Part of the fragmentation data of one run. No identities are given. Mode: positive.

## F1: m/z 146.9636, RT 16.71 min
mass | Abund
:--- | :---
123.966 | 1000
72.082 | 313
64.929 | 308
105.072 | 121
91.056 | 97
119.088 | 92
58.067 | 76
90.950 | 65
105.955 | 61
101.050 | 60
119.070 | 58
91.099 | 48
85.030 | 46
96.864 | 45
84.082 | 43

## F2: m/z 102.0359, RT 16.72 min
mass | Abund
:--- | :---
85.030 | 1000
56.966 | 324
60.046 | 167
79.020 | 156
57.035 | 126
88.025 | 125
84.046 | 102
87.070 | 82
97.009 | 75
56.051 | 64
74.062 | 55
58.067 | 30
70.014 | 21
90.003 | 15
78.999 | 11

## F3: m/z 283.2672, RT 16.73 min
mass | Abund
:--- | :---
57.072 | 1000
69.072 | 928
55.056 | 672
71.087 | 629
95.087 | 618
83.087 | 591
81.072 | 581
247.245 | 520
265.257 | 514
97.103 | 485
85.103 | 475
283.267 | 454
259.898 | 428
208.886 | 422
109.103 | 378
67.056 | 377
107.088 | 371
93.072 | 350

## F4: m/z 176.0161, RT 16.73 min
mass | Abund
:--- | :---
125.004 | 1000
97.009 | 308
106.994 | 260
158.005 | 192
176.016 | 192
146.963 | 187
128.953 | 156
55.936 | 139
153.958 | 90
78.999 | 74
135.947 | 70
125.963 | 45
88.970 | 43
158.963 | 38
148.021 | 37
72.939 | 34
130.067 | 32
107.952 | 30

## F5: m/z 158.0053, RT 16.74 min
mass | Abund
:--- | :---
125.005 | 1000
97.010 | 396
106.994 | 278
78.999 | 133
55.936 | 132
146.964 | 87
128.953 | 83
153.958 | 50
111.970 | 48
72.939 | 39
135.947 | 37
70.944 | 31
90.950 | 30
129.981 | 29
125.963 | 23
88.970 | 22
148.021 | 16
107.953 | 16

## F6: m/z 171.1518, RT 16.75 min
mass | Abund
:--- | :---
148.979 | 1000
171.152 | 582
89.073 | 398
72.046 | 336
130.968 | 300
148.021 | 261
97.010 | 255
125.963 | 247
107.952 | 199
89.942 | 197
83.087 | 103
55.056 | 95
71.931 | 93
120.026 | 93
130.010 | 92
72.939 | 67
69.071 | 42
78.999 | 41

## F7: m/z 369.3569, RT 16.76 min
mass | Abund
:--- | :---
369.356 | 1000
147.119 | 227
95.087 | 195
109.103 | 175
161.135 | 175
81.072 | 172
135.119 | 124
105.072 | 115
69.072 | 88
67.056 | 84
93.072 | 75
107.087 | 75
83.087 | 74
133.103 | 73
119.088 | 71
149.134 | 69
121.103 | 64
175.150 | 64

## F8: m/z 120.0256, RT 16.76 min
mass | Abund
:--- | :---
120.026 | 1000
97.010 | 573
78.999 | 129
74.062 | 101
103.056 | 89
113.965 | 81
56.051 | 71
68.058 | 67
60.988 | 62
61.041 | 58
78.932 | 54
102.093 | 40
92.051 | 37
72.082 | 35
54.930 | 29
51.001 | 27

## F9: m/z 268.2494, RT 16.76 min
mass | Abund
:--- | :---
245.233 | 1000
91.059 | 793
93.039 | 757
77.044 | 575
59.033 | 313
75.028 | 306
268.249 | 258
105.075 | 234
73.049 | 222
61.012 | 202
79.023 | 145
244.890 | 126
119.091 | 104
97.103 | 79
133.106 | 76
69.072 | 68
111.119 | 66
147.122 | 66

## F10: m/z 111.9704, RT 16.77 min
mass | Abund
:--- | :---
89.004 | 1000
98.009 | 889
70.944 | 275
88.006 | 133
88.954 | 112
97.011 | 104
107.015 | 55
84.083 | 40
77.015 | 35
111.970 | 29
106.965 | 26
79.998 | 25
68.051 | 23
56.051 | 21
88.970 | 19
86.020 | 17
56.966 | 16
84.046 | 15

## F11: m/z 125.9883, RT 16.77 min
mass | Abund
:--- | :---
108.046 | 1000
84.962 | 774
80.051 | 343
102.972 | 185
102.950 | 91
98.062 | 80
120.983 | 76
70.067 | 35
84.046 | 33
71.954 | 32
120.961 | 30
56.966 | 28
81.035 | 26
82.067 | 22
67.937 | 20
53.040 | 19
98.081 | 17
68.051 | 16

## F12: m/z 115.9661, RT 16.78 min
mass | Abund
:--- | :---
70.067 | 1000
74.939 | 212
92.950 | 103
88.078 | 61
115.966 | 46
67.937 | 38
93.038 | 29
71.051 | 23
110.961 | 19
98.062 | 18
57.936 | 16
56.966 | 14
58.067 | 13
72.939 | 12
74.025 | 11
98.098 | 11
88.049 | 11

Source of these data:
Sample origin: Homo sapiens
Study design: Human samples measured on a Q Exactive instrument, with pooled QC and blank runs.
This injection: method: Q Exactive
Study: data grenoble-08-06-2020-blabla
